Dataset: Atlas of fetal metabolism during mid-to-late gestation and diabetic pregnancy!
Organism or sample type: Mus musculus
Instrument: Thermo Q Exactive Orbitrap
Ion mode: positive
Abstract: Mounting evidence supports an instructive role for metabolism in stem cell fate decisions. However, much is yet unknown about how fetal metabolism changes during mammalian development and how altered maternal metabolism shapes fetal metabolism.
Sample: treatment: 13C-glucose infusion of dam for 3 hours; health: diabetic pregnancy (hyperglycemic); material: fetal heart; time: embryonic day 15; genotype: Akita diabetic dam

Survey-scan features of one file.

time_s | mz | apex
917 | 458.8861 | 4.1e3
920 | 162.9292 | 8.8e4
920 | 203.9559 | 7.0e4
920 | 256.0590 | 5.2e4
920 | 296.9261 | 2.6e4
920 | 215.0766 | 1.1e4
920 | 395.9985 | 8.4e3
920 | 384.9055 | 7.3e3
920 | 252.0252 | 7.2e3
920 | 284.1967 | 7.0e3
920 | 79.0296 | 6.2e3
920 | 343.8951 | 6.1e3
920 | 214.9394 | 5.9e3
920 | 272.0330 | 5.7e3
920 | 302.8688 | 5.4e3
920 | 198.9619 | 5.1e3
920 | 144.0431 | 4.9e3
920 | 118.1004 | 4.8e3
920 | 161.9989 | 4.0e3
920 | 380.0211 | 3.8e3
920 | 216.1959 | 3.8e3
924 | 218.8956 | 2.6e4
924 | 195.9829 | 2.2e4
924 | 166.9751 | 2.0e4
924 | 212.0134 | 1.8e4
924 | 212.1745 | 1.6e4
924 | 188.9417 | 1.0e4
924 | 260.9121 | 8.2e3
924 | 160.9014 | 7.9e3
927 | 324.8598 | 8.4e3
927 | 524.8576 | 7.9e3
927 | 368.8400 | 5.3e3
927 | 195.0652 | 4.2e3
931 | 362.8976 | 1.9e4
931 | 406.8876 | 1.6e4
931 | 260.8803 | 9.3e3
931 | 246.9230 | 6.2e3
931 | 255.0691 | 5.9e3
931 | 434.8109 | 4.3e3
934 | 164.9302 | 8.6e4
934 | 186.9442 | 7.7e4
934 | 140.9716 | 6.0e4
934 | 226.9365 | 5.8e4
934 | 186.9121 | 3.8e4
934 | 218.9488 | 3.3e4
934 | 296.0515 | 2.7e4
934 | 340.0412 | 1.8e4
934 | 184.9615 | 1.6e4
934 | 204.9226 | 1.4e4
934 | 328.9100 | 1.2e4
934 | 280.9113 | 1.1e4
934 | 262.9382 | 1.1e4
934 | 284.9201 | 1.0e4
934 | 212.1351 | 8.6e3
934 | 306.9284 | 8.4e3
934 | 390.8313 | 8.2e3
934 | 248.9123 | 8.0e3
934 | 228.9101 | 7.7e3
934 | 188.0272 | 7.5e3
934 | 528.8300 | 7.4e3
934 | 326.8514 | 6.3e3
934 | 290.9103 | 6.3e3
934 | 490.8702 | 6.0e3
934 | 374.8923 | 5.5e3
934 | 264.9338 | 5.0e3
938 | 268.8933 | 1.2e5
938 | 308.8858 | 6.5e4
938 | 206.9435 | 4.7e4
938 | 292.9082 | 4.3e4
938 | 226.9045 | 3.7e4
938 | 180.9641 | 3.1e4
938 | 250.9331 | 2.6e4
938 | 398.8727 | 2.3e4
938 | 266.8970 | 2.2e4
938 | 362.0231 | 2.0e4
938 | 228.9511 | 2.0e4
938 | 402.0158 | 1.6e4
938 | 352.8756 | 1.2e4
938 | 424.0235 | 1.1e4
938 | 530.8149 | 1.0e4
938 | 270.8942 | 9.4e3
938 | 306.9022 | 9.0e3
938 | 310.9123 | 8.5e3
938 | 450.8513 | 8.4e3
938 | 334.8647 | 7.6e3
938 | 140.9973 | 7.1e3
938 | 163.0295 | 6.1e3
938 | 346.8823 | 5.1e3
938 | 240.9306 | 5.1e3
941 | 484.8955 | 6.0e4
941 | 374.8574 | 4.6e4
941 | 414.8501 | 3.1e4
941 | 312.9073 | 3.1e4
941 | 358.8801 | 2.9e4
941 | 464.8448 | 2.2e4
941 | 546.7928 | 2.1e4
941 | 356.8973 | 2.0e4
941 | 480.8214 | 1.9e4
941 | 213.0944 | 1.7e4
941 | 286.9282 | 1.5e4
941 | 608.7946 | 1.3e4
941 | 418.8453 | 9.4e3
941 | 630.7781 | 9.4e3
941 | 440.8773 | 8.9e3
941 | 145.0189 | 6.5e3
944 | 378.8794 | 2.2e4
944 | 444.8509 | 1.6e4
944 | 550.8136 | 7.4e3
948 | 614.8119 | 4.6e4
948 | 664.3494 | 1.4e4
948 | 537.8747 | 9.7e3
948 | 506.8738 | 8.9e3
951 | 486.8649 | 1.6e5
951 | 424.8645 | 1.4e5
951 | 654.8296 | 1.2e5
951 | 884.7949 | 1.2e5
951 | 674.8388 | 9.3e4
951 | 738.8117 | 7.4e4
951 | 592.8290 | 6.4e4
951 | 685.8299 | 6.1e4
951 | 590.8564 | 6.1e4
951 | 663.8478 | 5.9e4
951 | 705.8388 | 5.8e4
951 | 643.8386 | 5.3e4
951 | 621.8568 | 5.2e4
951 | 698.7940 | 5.2e4
951 | 811.8032 | 5.2e4
951 | 853.7950 | 5.0e4
951 | 926.7867 | 4.8e4
951 | 601.8475 | 4.7e4
951 | 486.8387 | 4.6e4
951 | 895.7863 | 4.3e4
951 | 696.8212 | 3.8e4
951 | 789.8214 | 3.7e4
951 | 559.8564 | 3.2e4
951 | 579.8656 | 2.9e4
951 | 864.7852 | 2.7e4
951 | 873.8047 | 2.7e4
951 | 760.7940 | 2.7e4
951 | 946.7970 | 2.1e4
951 | 979.7684 | 2.0e4
951 | 142.0057 | 1.8e4
951 | 948.7667 | 1.8e4
951 | 915.7964 | 1.8e4
951 | 633.3496 | 1.8e4
951 | 759.3227 | 1.7e4
951 | 528.8564 | 1.7e4
951 | 707.8119 | 1.6e4
951 | 517.8651 | 1.5e4
951 | 804.7578 | 1.4e4
951 | 686.3314 | 1.4e4
951 | 728.3227 | 1.4e4
951 | 592.8025 | 1.3e4
951 | 833.7854 | 1.3e4
951 | 854.2965 | 1.3e4
951 | 168.9377 | 1.2e4
951 | 812.3044 | 1.1e4
951 | 644.3398 | 1.0e4
951 | 718.8021 | 8.9e3
955 | 380.8747 | 1.5e5
955 | 800.8125 | 1.5e5
955 | 570.8473 | 1.3e5
955 | 446.8464 | 1.2e5
955 | 610.8657 | 1.2e5
955 | 694.8479 | 9.3e4
955 | 758.8212 | 9.3e4
955 | 968.7777 | 8.1e4
955 | 676.8115 | 7.1e4
955 | 842.8039 | 7.0e4
955 | 778.8303 | 6.7e4
955 | 508.8470 | 6.5e4
955 | 727.8208 | 5.9e4
955 | 822.7944 | 5.8e4
955 | 769.8120 | 5.8e4
955 | 906.7770 | 5.6e4
955 | 552.8110 | 5.0e4
955 | 747.8305 | 4.7e4
955 | 530.8299 | 4.1e4
955 | 358.8929 | 4.0e4
955 | 937.7779 | 3.8e4
955 | 636.7944 | 3.2e4
955 | 612.8384 | 3.1e4
955 | 862.8137 | 3.0e4
955 | 780.8031 | 2.8e4
955 | 831.8128 | 2.7e4
955 | 782.7771 | 2.5e4
955 | 928.7590 | 2.0e4
955 | 665.8207 | 2.0e4
955 | 990.7601 | 2.0e4
955 | 717.3313 | 2.0e4
955 | 801.3133 | 1.9e4
955 | 675.3402 | 1.9e4
955 | 720.7759 | 1.9e4
955 | 843.3055 | 1.8e4
955 | 791.7936 | 1.5e4
955 | 749.8030 | 1.5e4
955 | 581.8382 | 1.5e4
955 | 623.8288 | 1.5e4
955 | 917.7683 | 1.3e4
955 | 398.8853 | 1.2e4
